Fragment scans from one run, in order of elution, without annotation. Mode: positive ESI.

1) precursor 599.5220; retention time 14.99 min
strong (>30%): 581.5644 559.5229 426.3691 415.2612 277.1164 219.2079 204.0623 133.0862 115.0714

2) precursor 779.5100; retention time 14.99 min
strong (>30%): 779.5178
medium (5-30%): 721.5845 716.6795 618.5375 563.5032 479.3723 467.3857 311.3217 197.1522 127.1147 115.0735

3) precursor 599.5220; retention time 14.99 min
strong (>30%): 599.5259 415.2618
medium (5-30%): 588.1538 564.2473 555.3994 555.3452 518.9348 480.3373 475.4408 415.3277 372.2273 291.1284 239.9506 223.1187 205.0143 177.1250 133.0970 133.0824

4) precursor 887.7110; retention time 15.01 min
strong (>30%): 848.6084 840.7553 728.9902 664.3973 570.7514 550.3548
medium (5-30%): 866.2449 806.9863 799.6883 783.6979 775.5051 627.5607 616.3613 476.2715 281.0509 250.1624

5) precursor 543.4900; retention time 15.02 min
strong (>30%): 543.4844 461.9776 201.1672 119.0908 91.0565
medium (5-30%): 515.2850 305.1256 170.9671 159.1212 135.1173

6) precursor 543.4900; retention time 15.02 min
strong (>30%): 497.2482 397.2929 379.2184 279.0941 241.1926 215.1792 207.1384

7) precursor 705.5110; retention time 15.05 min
strong (>30%): 665.5081 665.4715 663.4551 661.4136 605.4034 563.4990 542.3934 530.2529 477.3169 441.8618 416.3015 411.2344 367.1522 279.1545 275.0072 269.2431 232.1318 199.1700 117.0894

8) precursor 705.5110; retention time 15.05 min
strong (>30%): 700.7945 663.4595 661.4473 650.1645 632.4149 561.4781 549.4210 537.4953 496.3239 447.0219 444.2341 421.2464 357.1570 311.3390 294.8687 263.1682 209.1428 169.0477

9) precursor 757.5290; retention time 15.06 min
strong (>30%): 757.5269
medium (5-30%): 716.6393 629.0682 619.3525 615.5386 607.2742 554.3732 457.3542 415.0543 371.1107 355.0507 351.3309 341.0105 292.1837 281.0390 238.1481 221.0839 59.0491

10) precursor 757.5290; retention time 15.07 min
strong (>30%): 757.5312
medium (5-30%): 731.1699 726.6596 713.6468 456.3517 438.7896 371.9737 281.0598 263.0587
weak (<5%): 739.4271 697.6143 676.9600 669.6392 586.4216 528.3248 479.2556 414.9557 385.1997 318.1315 297.0710 249.0676 229.0611

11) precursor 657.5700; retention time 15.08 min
strong (>30%): 642.4252 599.5061 527.8507 489.3813 459.2795 371.2388 247.1624 246.1069 180.0777 124.1139

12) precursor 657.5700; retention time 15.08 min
strong (>30%): 645.3618 640.5742 625.3201 569.5734 459.2725 454.9725 295.2881 177.1069 135.0760

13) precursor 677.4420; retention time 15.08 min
strong (>30%): 677.4518
medium (5-30%): 638.0219 617.5325 445.4523 329.2526
weak (<5%): 525.9869 525.0583 367.3417 253.0746

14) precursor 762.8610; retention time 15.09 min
strong (>30%): 745.6435 670.4988 583.3992 525.8417 467.3021 400.2656 380.2571 374.1093 357.0817 283.0491 281.0498 267.1719 209.1362 186.1171
medium (5-30%): 721.4103 703.6741 679.2375 670.4471 647.4356 634.3935 621.4171 551.5079 539.3673 525.3563 496.3208 495.3201 410.4002 391.8021 370.3712 286.2328 268.0013 245.0335 223.0642 169.0636

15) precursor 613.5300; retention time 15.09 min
strong (>30%): 573.5289 521.6745 374.8783 133.0927 133.0831 99.0836 89.0525

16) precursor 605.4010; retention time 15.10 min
strong (>30%): 572.3135 559.2913 385.1716 239.1395 189.0532

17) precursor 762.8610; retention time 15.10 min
strong (>30%): 746.3840 740.1539 739.2189 729.7064 723.5869 621.4041 611.4046 601.5784 572.5091 562.3592 554.8751 478.1540 439.2847 438.7802 409.7723 397.2696 380.2408 359.0546 356.0751 283.0581 281.2449 266.1403 215.1448
medium (5-30%): 758.5150 736.5425 680.9724 657.6237 590.4949 505.3502 496.3391 295.9800 215.1375

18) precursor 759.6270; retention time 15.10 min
strong (>30%): 737.5161 730.6733 722.5637 719.3988 719.3215 664.8533 542.1417 430.0826 429.0815 426.2716 368.0343 355.0799 355.0651 337.2428 281.0539 225.0514 205.1569 97.1065
medium (5-30%): 716.6245 715.4407 620.8177 544.5219 505.2430 480.2658 371.7376 371.0845

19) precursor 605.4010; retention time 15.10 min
strong (>30%): 587.5517 569.3408 565.4012 438.2134 406.3243 375.0026 349.2866 270.2592 239.1494 209.1164 191.1785 139.1465 133.0889

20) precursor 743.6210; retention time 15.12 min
strong (>30%): 743.6146
medium (5-30%): 715.4667 662.9620 645.5508 605.5180 524.1885 499.3321 467.7997 303.1863 302.1566 197.1938 195.1092

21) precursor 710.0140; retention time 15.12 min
strong (>30%): 668.9492 665.4585 651.5689 627.8889 617.4203 609.4140 582.8441 565.3885 506.8832 503.8282 467.2984 448.7363 447.3158 420.2711 384.4675 354.2449 291.2191 244.1552 153.0942 124.1086

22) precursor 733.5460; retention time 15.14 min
strong (>30%): 733.5568
medium (5-30%): 222.1374
weak (<5%): 692.5746 678.4194 678.3998 651.9798 547.3432 477.3588 388.3759 363.1996 174.1033 133.0876

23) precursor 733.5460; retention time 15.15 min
strong (>30%): 733.5551
medium (5-30%): 706.4715
weak (<5%): 678.9293 603.4387 602.8275 533.3906 518.5169 494.5725 491.3237 477.3251 343.0367 237.1441 77.0428

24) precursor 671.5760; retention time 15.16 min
strong (>30%): 653.5469 635.5294 563.8239 559.9575 554.8664 539.3607 496.8295 489.3445 459.3033 457.1266 394.2959 313.1674

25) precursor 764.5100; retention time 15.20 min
strong (>30%): 764.5172
medium (5-30%): 747.4883 746.5810 719.6235 697.3776 665.4462 661.5402 619.4081 597.3173 590.8926 545.0018 253.1353 239.1564 99.0848

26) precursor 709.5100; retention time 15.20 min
strong (>30%): 709.5102 665.3756 664.4704 664.4420 662.5116 353.0502 351.2310 259.0609 250.1043
medium (5-30%): 674.5507 615.3309 608.5056 374.3087 328.2139 327.1955 268.0951 253.2764 175.1140

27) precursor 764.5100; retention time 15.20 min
strong (>30%): 764.5192
medium (5-30%): 749.8721 576.9716 574.2415
weak (<5%): 743.7473 719.5291 679.5494 666.8818 608.1736 603.4136 573.4865 538.4196 532.3497 448.2866 393.2469 365.0892 269.1809 260.9489

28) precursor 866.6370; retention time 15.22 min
strong (>30%): 832.1337 821.4155 799.5612 764.5956 739.5850 719.0995 714.5361 691.4774 605.3735 291.9710 252.1928 227.1268 206.9145

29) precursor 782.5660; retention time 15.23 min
strong (>30%): 782.5723
medium (5-30%): 695.8859 583.4063 559.2474 231.2050
weak (<5%): 751.3586 720.7795 709.6527 604.7510 597.5824 483.2565 458.4311 225.2502

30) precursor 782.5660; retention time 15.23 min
strong (>30%): 771.5057 766.2274 742.9782 703.5287 565.3298 554.2358 518.2484 474.4485 456.1315 455.8052 401.3460 346.2190 319.3015 314.1210 225.2622 197.1101 125.1406

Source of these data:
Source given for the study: cover crops
Preparation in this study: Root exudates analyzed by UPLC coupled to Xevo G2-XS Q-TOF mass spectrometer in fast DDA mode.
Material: root exudate
Data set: CoverCrop RootExudates LCMS/MS DDA
Accession: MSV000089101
